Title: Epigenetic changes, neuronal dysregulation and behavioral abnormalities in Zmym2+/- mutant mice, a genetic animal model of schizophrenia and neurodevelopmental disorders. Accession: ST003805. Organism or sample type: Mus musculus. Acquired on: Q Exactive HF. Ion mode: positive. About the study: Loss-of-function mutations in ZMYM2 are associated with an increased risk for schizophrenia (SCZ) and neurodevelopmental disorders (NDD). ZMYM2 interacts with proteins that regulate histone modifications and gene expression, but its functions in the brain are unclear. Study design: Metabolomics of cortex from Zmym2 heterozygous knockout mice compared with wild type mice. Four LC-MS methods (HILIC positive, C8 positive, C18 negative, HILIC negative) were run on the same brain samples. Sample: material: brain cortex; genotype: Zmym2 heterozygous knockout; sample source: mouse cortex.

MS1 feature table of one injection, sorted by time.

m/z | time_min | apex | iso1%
176.055 | 0.42 | 4.8e5 | -
223.988 | 0.42 | 4.2e5 | -
182.985 | 0.42 | 2.1e6 | 4
100.076 | 0.42 | 1.9e6 | -
147.076 | 0.42 | 1.1e6 | 4
130.050 | 0.42 | 9.2e5 | -
134.045 | 0.42 | 7.5e5 | -
114.066 | 0.42 | 6.5e5 | -
158.961 | 0.42 | 6.2e5 | -
104.071 | 0.42 | 5.9e5 | -
159.969 | 0.42 | 5.7e5 | -
97.969 | 0.42 | 4.5e5 | -
113.964 | 0.42 | 4.4e5 | -
184.073 | 0.42 | 3.3e5 | -
84.044 | 0.42 | 3.2e5 | 4
139.963 | 0.42 | 2.8e5 | -
231.116 | 0.43 | 1.6e6 | 10
118.086 | 0.43 | 5.2e5 | 8
215.090 | 0.43 | 2.8e5 | -
125.987 | 0.43 | 1.1e6 | -
72.081 | 0.43 | 4.4e5 | -
118.123 | 0.43 | 4.0e5 | -
118.065 | 0.43 | 3.7e5 | -
146.165 | 0.44 | 1.9e6 | 7
118.086 | 0.44 | 7.6e5 | 6
84.960 | 0.44 | 5.8e5 | -
247.166 | 0.44 | 5.6e5 | -
89.107 | 0.44 | 3.1e5 | 6
198.185 | 0.45 | 1.3e6 | -
128.144 | 0.45 | 7.3e5 | 10
87.092 | 0.45 | 2.5e5 | -
117.139 | 0.45 | 2.8e6 | 7
125.987 | 0.45 | 1.2e6 | 3
72.081 | 0.45 | 5.0e5 | 5
167.013 | 0.45 | 3.5e5 | 11
201.233 | 0.45 | 1.2e6 | -
102.128 | 0.46 | 2.0e6 | -
116.107 | 0.46 | 5.6e5 | 7
171.186 | 0.46 | 5.5e5 | 12
117.139 | 0.47 | 1.9e6 | -
100.076 | 0.47 | 1.8e6 | -
196.170 | 0.47 | 8.1e5 | -
116.107 | 0.47 | 5.5e5 | -
124.087 | 0.48 | 3.4e5 | -
72.081 | 0.49 | 3.1e5 | -
102.128 | 0.49 | 2.2e6 | 7
182.985 | 0.49 | 7.2e5 | -
146.165 | 0.49 | 5.3e5 | -
167.013 | 0.49 | 3.6e5 | -
118.086 | 0.49 | 5.2e5 | -
114.067 | 0.49 | 4.1e5 | -
102.128 | 0.50 | 1.8e6 | -
158.027 | 0.50 | 8.7e5 | -
734.569 | 0.50 | 5.0e5 | 41
760.584 | 0.51 | 7.9e5 | 47
444.405 | 0.51 | 2.7e5 | 34
117.139 | 0.52 | 2.6e5 | -
100.076 | 0.53 | 2.0e6 | -
196.170 | 0.53 | 8.0e5 | -
198.185 | 0.53 | 1.3e6 | -
100.112 | 0.53 | 1.2e6 | -
124.087 | 0.54 | 1.4e6 | -
114.067 | 0.54 | 5.2e5 | 5
124.087 | 0.55 | 1.5e6 | -
125.071 | 0.55 | 3.5e5 | -
118.087 | 0.55 | 2.6e5 | -
114.066 | 0.56 | 3.7e5 | 7
166.098 | 0.56 | 2.9e5 | -
100.076 | 0.56 | 1.9e6 | -
198.185 | 0.56 | 1.3e6 | -
124.087 | 0.56 | 1.7e6 | -
114.066 | 0.57 | 4.0e5 | -
100.076 | 0.58 | 1.9e6 | -
124.087 | 0.59 | 2.2e6 | -
100.112 | 0.59 | 1.0e6 | -
102.128 | 0.59 | 8.3e5 | -
114.067 | 0.59 | 3.7e5 | -
201.233 | 0.59 | 3.4e5 | -
116.107 | 0.59 | 2.8e5 | -
196.170 | 0.59 | 8.1e5 | -
124.087 | 0.61 | 2.5e6 | -
125.071 | 0.61 | 3.9e5 | -
124.087 | 0.62 | 2.6e6 | -
100.076 | 0.62 | 1.9e6 | -
173.201 | 0.62 | 5.6e5 | -
100.112 | 0.63 | 6.7e5 | -
114.067 | 0.63 | 3.2e5 | -
198.185 | 0.64 | 1.3e6 | -
195.088 | 0.64 | 2.5e5 | -
100.076 | 0.64 | 1.9e6 | -
145.170 | 0.65 | 9.9e5 | -
196.170 | 0.65 | 7.9e5 | -
124.087 | 0.65 | 2.8e6 | -
123.092 | 0.65 | 2.5e5 | -
125.071 | 0.66 | 4.4e5 | -
196.170 | 0.67 | 7.4e5 | -
123.092 | 0.67 | 2.7e5 | -
124.087 | 0.68 | 3.1e6 | -
102.128 | 0.68 | 8.2e5 | -
114.067 | 0.68 | 3.2e5 | -
125.071 | 0.69 | 4.5e5 | -
166.098 | 0.69 | 4.0e5 | -
201.233 | 0.69 | 3.0e5 | -
145.170 | 0.69 | 9.3e5 | -
196.170 | 0.69 | 7.5e5 | -
166.098 | 0.70 | 4.0e5 | -
145.170 | 0.71 | 9.0e5 | -
173.201 | 0.71 | 6.6e5 | -
123.092 | 0.72 | 2.7e5 | 9
195.088 | 0.72 | 2.7e5 | -
124.087 | 0.72 | 3.1e6 | -
100.112 | 0.73 | 6.5e5 | -
100.076 | 0.73 | 1.8e6 | -
198.185 | 0.73 | 1.3e6 | -
102.128 | 0.73 | 9.0e5 | -
196.170 | 0.73 | 7.7e5 | -
114.067 | 0.74 | 3.1e5 | -
100.076 | 0.74 | 1.8e6 | -
173.201 | 0.74 | 6.7e5 | -
125.071 | 0.74 | 4.6e5 | -
166.098 | 0.74 | 4.1e5 | -
145.170 | 0.76 | 9.7e5 | -
114.066 | 0.77 | 2.9e5 | -
198.185 | 0.77 | 1.3e6 | -
125.071 | 0.77 | 4.5e5 | -
196.170 | 0.78 | 7.6e5 | -
100.112 | 0.78 | 7.2e5 | -
114.067 | 0.78 | 3.0e5 | -
116.107 | 0.78 | 2.9e5 | -
195.088 | 0.78 | 2.7e5 | -
123.092 | 0.79 | 2.9e5 | -
173.201 | 0.79 | 7.8e5 | -
201.233 | 0.79 | 4.1e5 | -
100.112 | 0.80 | 7.3e5 | -
171.186 | 0.80 | 5.4e5 | -
102.128 | 0.81 | 1.1e6 | -
125.071 | 0.81 | 4.6e5 | -
116.107 | 0.83 | 2.9e5 | -
125.091 | 0.83 | 2.6e5 | -
196.170 | 0.84 | 7.4e5 | -
125.091 | 0.85 | 2.7e5 | -
145.170 | 0.86 | 8.6e5 | -
116.107 | 0.86 | 2.6e5 | -
100.076 | 0.87 | 1.8e6 | -
102.128 | 0.88 | 9.8e5 | -
166.098 | 0.88 | 4.5e5 | -
296.045 | 0.88 | 4.9e5 | -
123.092 | 0.88 | 3.3e5 | 8
125.071 | 0.89 | 5.2e5 | -
100.076 | 0.89 | 1.9e6 | -
198.185 | 0.90 | 1.3e6 | 1
123.092 | 0.90 | 3.3e5 | -
196.170 | 0.90 | 7.6e5 | -
171.186 | 0.94 | 3.6e5 | -
125.071 | 0.95 | 5.1e5 | -
100.076 | 0.95 | 1.7e6 | -
171.186 | 0.95 | 3.5e5 | -
123.092 | 0.95 | 3.4e5 | 8
114.066 | 0.96 | 3.3e5 | -
198.185 | 0.97 | 1.3e6 | -
145.170 | 0.97 | 8.8e5 | -
196.170 | 0.97 | 7.6e5 | -
125.071 | 0.98 | 5.1e5 | -
114.066 | 0.98 | 2.9e5 | -
102.128 | 0.99 | 8.0e5 | -
100.076 | 0.99 | 1.8e6 | -
171.186 | 0.99 | 3.6e5 | -
114.066 | 1.00 | 2.7e5 | -
125.091 | 1.01 | 2.8e5 | -
145.170 | 1.01 | 9.0e5 | -
123.092 | 1.01 | 3.6e5 | -
102.128 | 1.03 | 7.8e5 | -
125.071 | 1.03 | 5.3e5 | -
196.170 | 1.03 | 7.8e5 | -
102.128 | 1.03 | 7.9e5 | -
166.098 | 1.04 | 4.7e5 | -
125.091 | 1.04 | 3.1e5 | -
100.076 | 1.05 | 1.8e6 | -
145.170 | 1.05 | 9.2e5 | -
114.066 | 1.05 | 2.6e5 | -
198.185 | 1.06 | 1.3e6 | -
145.170 | 1.06 | 9.3e5 | -
102.128 | 1.06 | 7.3e5 | -
196.170 | 1.08 | 7.6e5 | -
760.629 | 1.08 | 3.1e5 | 50
198.185 | 1.09 | 1.2e6 | -
313.273 | 1.10 | 2.9e5 | 22
100.076 | 1.11 | 1.8e6 | -
196.170 | 1.13 | 7.5e5 | -
100.076 | 1.14 | 1.7e6 | -
125.071 | 1.14 | 4.5e5 | -
171.186 | 1.14 | 3.1e5 | -
357.278 | 1.14 | 1.9e6 | 17
166.098 | 1.14 | 4.6e5 | -
668.491 | 1.14 | 4.1e5 | 34
100.076 | 1.15 | 1.8e6 | -
114.066 | 1.15 | 2.5e5 | -
145.170 | 1.16 | 9.1e5 | -
196.170 | 1.17 | 7.7e5 | -
196.170 | 1.19 | 7.9e5 | -
198.185 | 1.19 | 1.3e6 | -
114.066 | 1.21 | 2.5e5 | -
145.170 | 1.22 | 7.9e5 | -
125.071 | 1.22 | 5.2e5 | -
517.388 | 1.22 | 3.0e5 | -
100.076 | 1.23 | 1.8e6 | -
489.357 | 1.23 | 5.9e5 | 24
364.342 | 1.23 | 4.2e5 | 21
196.170 | 1.25 | 7.9e5 | -
125.071 | 1.25 | 5.1e5 | -
328.215 | 1.25 | 3.7e5 | 14
198.185 | 1.25 | 1.3e6 | -
373.273 | 1.27 | 2.9e5 | 18
125.071 | 1.27 | 5.3e5 | -
123.092 | 1.27 | 4.2e5 | -
198.185 | 1.28 | 1.3e6 | -
166.098 | 1.29 | 5.8e5 | -
198.185 | 1.29 | 1.4e6 | -
114.066 | 1.29 | 2.6e5 | -
196.170 | 1.30 | 8.1e5 | -
100.076 | 1.30 | 1.9e6 | -
125.071 | 1.32 | 6.1e5 | -
203.106 | 1.32 | 5.4e5 | -
408.368 | 1.32 | 3.4e5 | 24
533.383 | 1.32 | 2.8e5 | 27
125.091 | 1.33 | 3.7e5 | -
198.185 | 1.34 | 1.3e6 | -
196.170 | 1.34 | 7.9e5 | -
166.098 | 1.34 | 6.7e5 | -
125.071 | 1.34 | 6.4e5 | -
360.147 | 1.34 | 5.8e5 | 8
203.106 | 1.34 | 5.7e5 | 6
100.076 | 1.34 | 1.8e6 | -
74.096 | 1.36 | 2.7e6 | -
100.076 | 1.36 | 1.8e6 | -
74.096 | 1.36 | 2.4e6 | -
74.096 | 1.37 | 2.4e6 | -
196.170 | 1.38 | 8.6e5 | -
166.098 | 1.38 | 7.3e5 | -
74.096 | 1.38 | 2.2e6 | -
125.071 | 1.38 | 7.4e5 | 7
123.092 | 1.38 | 4.8e5 | 9
74.096 | 1.39 | 2.1e6 | -
100.076 | 1.40 | 2.1e6 | -
114.066 | 1.40 | 2.8e5 | -
166.098 | 1.40 | 7.7e5 | -
198.185 | 1.41 | 1.5e6 | -
196.170 | 1.41 | 8.9e5 | -
123.092 | 1.42 | 5.1e5 | 7
126.092 | 1.43 | 3.0e5 | 8
100.076 | 1.44 | 1.9e6 | -
74.096 | 1.44 | 1.7e6 | -
166.098 | 1.45 | 7.8e5 | -
196.170 | 1.45 | 8.7e5 | -
125.071 | 1.47 | 7.2e5 | -
74.096 | 1.47 | 1.3e6 | -
123.092 | 1.47 | 4.9e5 | 7
195.088 | 1.47 | 3.7e5 | -
198.185 | 1.48 | 1.5e6 | 0
196.170 | 1.48 | 8.9e5 | -
100.076 | 1.49 | 1.8e6 | -
74.096 | 1.49 | 1.2e6 | -
100.076 | 1.51 | 2.0e6 | -
198.185 | 1.51 | 1.5e6 | 13
166.098 | 1.51 | 6.2e5 | -
196.170 | 1.52 | 9.0e5 | -
197.081 | 1.52 | 4.0e5 | -
100.076 | 1.53 | 1.7e6 | -
74.096 | 1.53 | 9.9e5 | -
196.170 | 1.53 | 8.2e5 | -
100.076 | 1.54 | 1.9e6 | -
109.101 | 1.56 | 2.6e5 | 10
795.628 | 1.57 | 1.1e6 | 61
684.202 | 1.58 | 5.4e5 | 58
125.091 | 1.58 | 4.3e5 | 3
758.220 | 1.58 | 2.7e5 | 66
341.305 | 1.59 | 4.4e5 | 21
686.571 | 1.59 | 4.3e5 | 49
198.185 | 1.60 | 1.3e6 | -
610.183 | 1.60 | 1.0e6 | 50
680.479 | 1.61 | 2.6e6 | 45
536.166 | 1.61 | 1.3e6 | 41
708.511 | 1.61 | 1.1e6 | 47
658.540 | 1.61 | 8.6e5 | 42
660.557 | 1.61 | 6.7e5 | 46
634.540 | 1.61 | 6.7e5 | 41
532.440 | 1.61 | 2.9e5 | 34
198.185 | 1.62 | 1.3e6 | -
197.081 | 1.64 | 1.0e6 | -
100.076 | 1.65 | 1.8e6 | -
637.305 | 1.65 | 1.1e6 | 33
682.362 | 1.65 | 9.0e5 | 37
196.170 | 1.65 | 8.6e5 | -
100.076 | 1.66 | 1.7e6 | -
518.369 | 1.66 | 2.5e5 | 38
198.185 | 1.67 | 1.4e6 | -
550.556 | 1.67 | 4.4e5 | 45
429.373 | 1.68 | 1.0e6 | -
430.380 | 1.68 | 6.9e5 | 31
403.232 | 1.68 | 3.5e5 | 23
196.170 | 1.68 | 8.7e5 | -
100.076 | 1.69 | 1.7e6 | -
125.071 | 1.69 | 4.5e5 | -
284.295 | 1.70 | 4.9e5 | 22
361.222 | 1.70 | 3.5e5 | 23
149.023 | 1.71 | 2.6e5 | 9
256.263 | 1.71 | 4.3e5 | 19
279.159 | 1.71 | 2.8e5 | 15
198.185 | 1.71 | 1.4e6 | -
163.075 | 1.71 | 3.4e5 | 10
531.408 | 1.73 | 7.5e5 | 35
133.101 | 1.74 | 3.2e5 | -
135.117 | 1.74 | 2.5e5 | -
223.988 | 1.74 | 9.0e5 | -
341.305 | 1.74 | 5.4e5 | 25
395.367 | 1.74 | 4.7e5 | 34
313.273 | 1.74 | 4.5e5 | 21
339.289 | 1.74 | 4.1e5 | 26
175.148 | 1.74 | 3.6e5 | -
161.132 | 1.75 | 7.2e5 | -
121.102 | 1.75 | 3.9e5 | -
92.336 | 1.75 | 7.4e5 | -
91.054 | 1.75 | 6.7e5 | -
118.065 | 1.75 | 4.1e5 | -
250.988 | 1.75 | 3.6e5 | -
147.117 | 1.76 | 7.4e5 | 15
105.070 | 1.76 | 4.8e5 | -
149.096 | 1.77 | 5.4e5 | -
203.180 | 1.77 | 6.4e5 | -
370.340 | 1.77 | 5.8e5 | -
383.367 | 1.77 | 4.6e5 | 27
624.502 | 1.77 | 3.6e5 | 52
381.351 | 1.77 | 3.5e5 | 39
233.226 | 1.77 | 3.3e5 | -
259.242 | 1.77 | 3.3e5 | 28
93.070 | 1.77 | 3.0e5 | -
273.257 | 1.77 | 2.9e5 | 26
133.101 | 1.78 | 2.3e6 | 10
92.336 | 1.78 | 2.0e6 | -
161.133 | 1.78 | 1.7e6 | 11
92.337 | 1.78 | 1.7e6 | -
243.211 | 1.78 | 1.3e6 | 19
175.148 | 1.78 | 1.3e6 | 13
135.117 | 1.78 | 1.1e6 | 13
91.054 | 1.78 | 1.0e6 | -
147.117 | 1.78 | 9.3e5 | 12
95.085 | 1.78 | 8.6e5 | 6
81.070 | 1.78 | 8.4e5 | 6
189.164 | 1.78 | 7.3e5 | -
149.133 | 1.78 | 6.9e5 | -
219.211 | 1.78 | 6.9e5 | 20
257.226 | 1.78 | 6.5e5 | 23
92.587 | 1.78 | 5.6e5 | -
109.101 | 1.78 | 5.5e5 | 10
105.070 | 1.78 | 5.5e5 | -
118.065 | 1.78 | 5.2e5 | -
92.588 | 1.78 | 5.0e5 | -
205.195 | 1.78 | 4.4e5 | 23
285.257 | 1.78 | 3.9e5 | -
123.117 | 1.78 | 3.6e5 | -
229.195 | 1.78 | 3.3e5 | 21
119.086 | 1.78 | 3.3e5 | -
370.365 | 1.78 | 3.3e5 | -
313.289 | 1.78 | 3.2e5 | 34
107.086 | 1.78 | 3.1e5 | -
287.273 | 1.78 | 2.9e5 | -
171.102 | 1.78 | 6.4e5 | 11
149.096 | 1.79 | 8.2e5 | 11
93.070 | 1.79 | 2.6e5 | -
337.201 | 1.79 | 2.2e6 | 20
189.112 | 1.79 | 1.4e6 | -
92.337 | 1.79 | 1.3e6 | -
487.296 | 1.79 | 9.1e5 | 15
217.195 | 1.79 | 3.4e5 | -
365.320 | 1.79 | 3.2e5 | 23
410.378 | 1.79 | 2.7e5 | 31
523.246 | 1.80 | 3.0e5 | -
507.272 | 1.81 | 9.4e5 | 40
411.325 | 1.81 | 5.5e5 | 27
171.102 | 1.81 | 5.2e5 | -
277.128 | 1.81 | 2.8e5 | -
383.330 | 1.81 | 1.7e6 | 28
369.340 | 1.81 | 6.3e5 | -
379.284 | 1.81 | 3.3e5 | -
100.076 | 1.82 | 1.5e6 | -
381.315 | 1.82 | 1.6e6 | 33
91.054 | 1.82 | 6.5e5 | -
196.170 | 1.83 | 6.6e5 | -
648.629 | 1.83 | 2.5e6 | 46
646.613 | 1.83 | 1.2e6 | 47
630.618 | 1.83 | 5.7e5 | 49
628.602 | 1.83 | 3.1e5 | 50
267.172 | 1.85 | 1.1e6 | 13
620.597 | 1.85 | 6.4e5 | 45
401.341 | 1.85 | 5.1e5 | 29
592.566 | 1.85 | 1.8e6 | 41
574.555 | 1.85 | 4.4e5 | 41
594.583 | 1.85 | 3.0e5 | 52
198.185 | 1.87 | 1.3e6 | -
100.076 | 1.88 | 1.7e6 | -
